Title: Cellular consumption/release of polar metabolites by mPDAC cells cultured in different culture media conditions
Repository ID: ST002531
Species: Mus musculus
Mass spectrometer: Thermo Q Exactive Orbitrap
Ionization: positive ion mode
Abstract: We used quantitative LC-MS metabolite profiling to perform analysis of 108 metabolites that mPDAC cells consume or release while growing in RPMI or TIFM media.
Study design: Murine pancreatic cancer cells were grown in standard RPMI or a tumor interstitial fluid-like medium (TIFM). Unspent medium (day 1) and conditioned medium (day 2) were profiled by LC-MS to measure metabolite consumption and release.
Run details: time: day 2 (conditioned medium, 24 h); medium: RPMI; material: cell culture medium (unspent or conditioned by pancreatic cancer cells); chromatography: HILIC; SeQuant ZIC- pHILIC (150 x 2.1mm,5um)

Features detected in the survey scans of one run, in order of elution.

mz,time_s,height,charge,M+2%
245.114,648,1.5e5,-,-
625.146,648,1.3e5,-,-
146.027,648,1.3e5,-,-
114.161,648,1.3e5,-,-
299.136,648,8.8e4,-,-
205.082,648,8.6e4,-,-
147.085,648,8.1e4,-,-
100.087,648,6.5e4,-,-
114.092,648,5.3e4,-,-
278.212,648,5.1e4,-,-
219.024,648,4.9e4,-,-
112.157,649,3.3e5,-,-
298.053,649,2.7e5,-,-
104.099,649,1.3e5,-,-
335.157,649,1.3e5,-,-
104.102,649,1.3e5,-,-
104.114,649,1.0e5,-,-
320.035,649,8.6e4,-,-
298.101,649,7.1e4,-,-
104.080,649,6.7e4,-,-
523.468,649,6.2e4,-,-
394.353,649,5.9e4,-,-
159.605,649,5.8e4,-,-
642.173,651,2.1e5,-,-
159.546,651,1.1e5,-,-
106.112,651,8.2e4,-,-
104.119,651,6.3e4,-,-
106.046,651,6.0e4,-,-
163.094,651,5.9e4,-,-
142.098,651,5.6e4,-,-
254.144,651,4.8e4,-,-
211.103,651,4.6e4,-,-
109.124,652,5.2e5,-,-
182.085,652,1.5e5,-,-
647.128,652,1.0e5,-,-
122.081,652,8.3e4,-,-
203.053,652,7.9e4,-,-
209.178,652,7.7e4,-,-
131.091,652,7.5e4,-,-
96.096,652,6.5e4,-,-
